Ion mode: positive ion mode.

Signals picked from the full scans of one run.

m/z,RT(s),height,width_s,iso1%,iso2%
137.994,551,6.1e0,5,-,-
419.237,552,3.0e1,3,-,-
389.199,552,2.6e1,8,-,-
101.508,552,6.1e0,2,-,-
100.511,553,2.4e1,47,-,-
111.520,553,1.2e1,4,-,-
113.014,553,1.1e1,5,-,-
121.067,554,2.7e1,5,-,-
169.983,554,1.5e1,13,-,-
155.002,555,3.7e1,6,-,-
466.226,555,3.3e1,7,-,-
112.961,555,1.0e1,7,-,-
171.999,555,9.3e0,6,-,-
323.052,555,5.2e0,6,-,-
486.110,556,2.1e1,3,-,-
112.522,556,1.1e1,4,-,-
488.268,556,1.6e1,3,-,-
425.136,556,1.2e1,4,-,-
117.936,556,8.1e0,4,-,-
303.902,556,8.1e0,7,-,-
100.014,556,8.1e0,6,-,-
100.509,557,2.3e1,6,-,-
101.512,557,7.1e0,6,-,-
125.972,558,9.1e0,2,-,-
101.014,558,6.1e0,4,-,-
201.018,559,3.2e1,5,-,-
184.988,560,1.4e1,6,-,-
112.968,560,1.4e1,7,-,-
113.017,560,1.2e1,9,-,-
102.036,560,7.1e0,7,-,-
391.292,560,6.1e0,5,-,-
102.096,561,1.9e1,4,-,-
138.976,561,6.1e0,4,-,-
182.985,563,3.5e1,8,-,-
126.972,563,6.9e0,6,-,-
228.271,563,5.1e0,5,-,-
100.015,564,9.1e0,9,-,-
110.525,564,6.8e0,6,-,-
165.986,564,6.1e0,4,-,-
141.003,564,1.3e1,5,-,-
111.987,566,2.1e1,10,-,-
111.523,566,1.8e1,9,-,-
102.134,566,6.8e0,3,-,-
114.972,567,7.1e0,4,-,-
113.021,567,1.2e1,4,-,-
145.975,567,5.1e0,6,-,-
142.971,568,1.3e1,3,-,-
155.004,568,4.3e1,10,-,-
110.023,568,3.3e1,4,-,-
117.964,568,9.1e0,7,-,-
102.017,568,7.1e0,3,-,-
130.971,569,4.2e1,18,12,-
186.963,569,3.1e1,6,-,-
102.097,569,1.5e1,5,-,-
139.961,569,9.1e0,4,-,-
184.988,570,1.9e1,7,-,-
201.015,571,3.4e1,14,-,-
111.985,572,1.8e1,3,-,-
303.874,572,6.1e0,5,-,-
139.991,573,2.9e1,10,-,-
101.076,573,8.1e0,4,-,-
115.965,574,2.1e1,4,-,-
159.976,574,1.0e1,5,-,-
113.018,574,8.1e0,6,-,-
147.967,574,7.1e0,5,-,-
275.205,574,9.1e0,5,-,-
102.094,575,1.5e1,6,-,-
102.034,575,5.1e0,4,-,-
241.891,576,2.0e1,14,-,-
110.021,577,3.3e1,11,-,-
130.014,577,7.1e0,3,-,-
115.968,577,2.2e1,9,-,-
112.964,577,1.5e1,4,-,-
110.525,578,6.1e0,7,-,-
113.021,579,1.0e1,10,-,-
130.009,580,8.1e0,3,-,-
186.967,580,2.9e1,4,-,-
183.984,580,9.0e0,4,-,-
101.072,580,7.1e0,3,-,-
114.971,581,1.0e1,4,-,-
144.986,581,7.1e0,5,-,-
139.993,582,2.4e1,5,-,-
185.985,582,1.9e1,5,-,-
128.957,583,4.6e1,7,-,-
143.959,584,1.5e1,11,-,-
102.034,584,7.1e0,3,-,-
101.075,584,5.1e0,4,-,-
128.953,585,4.6e1,5,-,-
140.994,585,1.3e1,6,-,-
145.969,585,7.1e0,5,-,-
125.966,586,5.1e0,4,-,-
183.087,586,2.2e1,7,-,-
158.011,586,1.4e1,2,-,-
171.999,586,8.1e0,6,-,-
100.016,586,7.8e0,10,-,-
112.519,587,1.4e1,3,-,-
112.965,587,1.3e1,6,-,-
130.970,588,3.0e1,13,-,-
186.963,588,2.9e1,12,-,-
113.016,588,1.1e1,5,-,-
184.986,589,1.5e1,7,-,-
147.970,589,5.1e0,4,-,-
130.010,589,7.1e0,4,-,-
113.016,590,1.1e1,5,-,-
100.015,590,1.0e1,2,-,-
101.070,591,7.8e0,5,-,-
130.973,591,3.8e1,10,-,-
115.970,591,2.1e1,12,-,-
223.995,591,7.1e0,4,-,-
102.513,592,5.1e0,3,-,-
140.996,593,1.0e1,4,-,-
114.020,594,5.1e0,4,-,-
182.991,594,3.8e1,9,-,-
139.989,594,3.1e1,13,-,-
128.956,595,4.3e1,7,-,-
100.019,595,5.1e0,5,-,-
155.003,595,4.2e1,13,-,-
145.957,595,9.8e0,6,-,-
113.022,596,1.1e1,6,-,-
201.014,597,2.3e1,12,-,-
415.221,598,3.3e1,7,-,-
446.262,598,1.6e1,4,-,-
460.274,598,1.1e1,6,-,-
295.228,598,7.1e0,6,-,-
130.968,599,3.2e1,3,-,-
184.990,599,1.8e1,8,-,-
149.031,599,6.1e0,9,-,-
115.970,601,2.4e1,3,-,-
169.978,601,1.2e1,3,-,-
165.990,601,1.0e1,4,-,-
111.983,601,1.9e1,8,-,-
416.234,601,8.1e0,3,-,-
201.016,602,2.5e1,6,-,-
111.523,602,2.2e1,26,-,-
153.983,603,7.1e0,11,-,-
130.971,604,3.3e1,6,-,-
258.889,604,1.2e1,6,-,-
115.975,604,1.3e1,5,-,-
112.518,604,1.0e1,5,-,-
125.971,604,6.1e0,3,-,-
114.975,605,9.8e0,2,-,-
158.009,605,8.0e0,7,-,-
155.004,607,3.3e1,8,-,-
460.267,607,1.1e1,2,-,-
119.093,607,6.1e0,6,-,-
730.295,610,2.2e1,6,-,-
497.319,610,2.2e1,5,-,-
101.011,610,7.1e0,6,-,-
699.357,611,3.0e1,10,-,-
101.070,611,8.1e0,10,-,-
114.979,611,7.1e0,5,-,-
144.986,611,7.1e0,5,-,-
182.985,611,3.4e1,5,-,-
130.968,611,2.3e1,6,-,-
185.986,611,1.4e1,5,-,-
100.016,611,1.2e1,3,-,-
694.419,612,2.7e1,7,-,-
699.374,612,2.1e1,4,-,-
694.403,612,2.8e1,6,-,-
367.159,613,2.2e1,6,-,-
143.963,613,2.1e1,6,-,-
142.972,613,1.5e1,4,-,-
112.972,613,1.0e1,4,-,-
107.077,613,7.9e0,6,-,-
186.965,614,3.3e1,8,9,-
140.996,614,9.9e0,5,-,-
659.376,614,2.1e1,4,-,-
354.282,614,2.0e1,3,-,-
111.986,614,1.4e1,3,-,-
102.095,615,1.5e1,17,-,-
112.519,615,1.2e1,7,-,-
101.012,615,5.1e0,4,-,-
677.392,615,7.1e0,3,-,-
138.989,615,6.1e0,3,-,-
165.989,616,7.1e0,6,-,-
172.002,616,9.1e0,4,-,-
100.015,617,9.9e0,9,-,-
110.518,617,6.1e0,4,-,-
476.291,619,4.6e1,8,-,-
367.142,619,1.9e1,4,-,-
730.282,619,1.8e1,3,-,-
368.148,619,1.1e1,4,-,-
159.976,619,8.1e0,4,-,-
112.524,619,1.4e1,5,-,-
346.297,619,1.2e1,5,-,-
169.986,619,1.0e1,16,-,-
277.220,619,8.1e0,6,-,-
149.962,619,7.3e0,4,-,-
113.021,620,1.2e1,10,-,-
366.158,620,1.2e1,3,-,-
112.962,620,1.0e1,9,-,-
337.243,620,1.0e1,4,-,-
172.003,620,6.1e0,3,-,-
111.128,621,5.1e0,4,-,-
130.972,621,2.5e1,15,-,-
183.991,621,6.1e0,3,-,-
492.296,623,1.1e1,3,-,-
191.188,623,6.1e0,4,-,-
130.004,623,5.5e0,4,-,-
111.524,624,2.6e1,5,-,-
